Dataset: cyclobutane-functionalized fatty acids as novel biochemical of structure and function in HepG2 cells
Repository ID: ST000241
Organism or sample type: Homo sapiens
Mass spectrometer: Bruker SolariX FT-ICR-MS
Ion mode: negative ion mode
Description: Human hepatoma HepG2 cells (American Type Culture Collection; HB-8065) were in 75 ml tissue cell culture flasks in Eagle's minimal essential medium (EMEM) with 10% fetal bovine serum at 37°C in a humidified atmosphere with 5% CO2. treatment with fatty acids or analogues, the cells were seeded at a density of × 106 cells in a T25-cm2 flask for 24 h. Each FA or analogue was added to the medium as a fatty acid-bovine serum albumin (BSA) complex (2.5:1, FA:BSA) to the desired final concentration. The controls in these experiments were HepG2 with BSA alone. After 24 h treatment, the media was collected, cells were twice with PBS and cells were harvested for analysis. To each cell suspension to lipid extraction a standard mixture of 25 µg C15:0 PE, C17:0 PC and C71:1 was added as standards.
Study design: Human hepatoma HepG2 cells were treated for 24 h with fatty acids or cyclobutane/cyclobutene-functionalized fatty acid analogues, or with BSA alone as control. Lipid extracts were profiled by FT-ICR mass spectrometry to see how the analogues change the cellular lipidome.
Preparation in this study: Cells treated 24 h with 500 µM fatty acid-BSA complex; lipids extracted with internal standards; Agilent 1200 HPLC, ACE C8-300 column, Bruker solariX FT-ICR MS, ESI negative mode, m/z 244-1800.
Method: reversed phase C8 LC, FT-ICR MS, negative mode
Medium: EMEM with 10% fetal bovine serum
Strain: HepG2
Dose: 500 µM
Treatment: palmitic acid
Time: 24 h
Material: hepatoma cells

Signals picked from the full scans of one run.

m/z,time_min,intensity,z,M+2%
747.523,26.01,1.0e5,-,-
775.515,26.04,9.4e4,-,-
649.460,26.06,1.1e5,-,-
1344.993,26.09,1.3e5,-,-
249.533,26.09,9.5e4,-,-
778.515,26.09,8.8e4,-,-
843.618,26.12,1.2e5,-,-
671.068,26.13,1.4e5,-,-
842.614,26.13,1.4e5,-,-
878.568,26.13,1.2e5,-,-
612.546,26.13,1.1e5,-,-
868.628,26.15,1.3e5,-,-
963.653,26.15,1.3e5,-,-
826.519,26.15,1.1e5,-,-
802.560,26.15,1.1e5,-,-
609.547,26.16,1.3e5,-,-
370.257,26.16,8.9e4,-,-
730.515,26.18,1.1e5,-,-
610.550,26.18,8.4e4,-,-
768.506,26.19,1.2e5,-,-
689.481,26.19,1.1e5,-,-
980.662,26.19,8.2e4,-,-
1443.023,26.21,1.3e5,-,-
801.528,26.21,9.0e4,-,-
806.556,26.22,1.2e5,-,-
750.557,26.22,8.5e4,-,-
1414.948,26.24,1.2e5,-,-
818.549,26.25,1.0e5,-,-
827.085,26.27,1.4e5,-,-
698.498,26.28,9.8e4,-,-
829.560,26.30,1.1e5,-,-
624.546,26.30,9.7e4,-,-
1279.779,26.31,1.3e5,-,-
1099.234,26.33,9.3e4,-,-
992.659,26.34,1.3e5,-,-
1562.031,26.34,1.1e5,-,-
830.518,26.34,8.4e4,-,-
777.558,26.36,1.0e5,-,-
153.516,26.39,7.8e4,-,-
766.599,26.40,1.3e5,-,-
1280.779,26.40,1.1e5,-,-
888.654,26.43,1.3e5,-,-
774.526,26.43,1.1e5,-,-
748.570,26.45,1.2e5,-,-
778.514,26.45,1.0e5,-,-
819.553,26.46,1.1e5,-,-
779.549,26.48,1.3e5,-,-
1002.680,26.49,9.1e4,-,-
777.501,26.51,1.1e5,-,-
790.415,26.52,1.0e5,-,-
832.586,26.52,7.5e4,-,-
981.100,26.54,1.2e5,-,-
800.526,26.55,1.0e5,-,-
777.491,26.55,7.7e4,-,-
845.514,26.57,1.3e5,-,-
776.575,26.57,1.1e5,-,-
785.495,26.60,1.3e5,-,-
358.759,26.60,7.2e4,-,-
344.258,26.61,1.3e5,3,-
1730.158,26.61,1.2e5,-,-
857.653,26.61,8.9e4,-,-
960.670,26.63,1.3e5,-,-
720.520,26.63,7.4e4,-,-
335.585,26.64,1.1e5,-,-
725.519,26.64,7.5e4,-,-
143.312,26.66,1.1e5,-,-
742.586,26.66,1.1e5,-,-
693.553,26.66,1.1e5,-,-
358.771,26.66,9.8e4,-,-
1503.043,26.67,1.2e5,-,-
148.515,26.69,1.3e5,-,-
1532.024,26.69,1.2e5,-,-
756.529,26.72,1.3e5,-,-
248.192,26.72,1.0e5,-,-
487.061,26.72,8.0e4,-,-
148.716,26.72,6.0e4,-,-
739.495,26.73,1.3e5,-,-
1542.125,26.73,1.3e5,-,-
805.514,26.73,1.2e5,-,-
743.482,26.73,1.1e5,-,-
743.571,26.73,1.0e5,-,-
742.450,26.73,9.3e4,-,-
717.478,26.75,1.2e5,-,-
840.555,26.81,1.2e5,-,-
724.513,26.81,1.2e5,-,-
1176.246,26.81,9.4e4,-,-
267.865,26.81,7.2e4,-,-
790.533,26.82,9.2e4,-,-
1046.704,26.84,9.8e4,-,-
1008.689,26.85,1.3e5,-,-
1173.249,26.85,1.2e5,-,-
249.533,26.85,6.5e4,-,-
688.478,26.87,1.3e5,-,-
1514.033,26.87,9.9e4,-,-
1504.046,26.88,1.0e5,-,-
671.069,26.90,1.3e5,-,-
1182.729,26.90,1.3e5,-,-
776.478,26.90,1.3e5,-,-
653.579,26.94,1.0e5,-,-
650.598,26.97,1.3e5,-,-
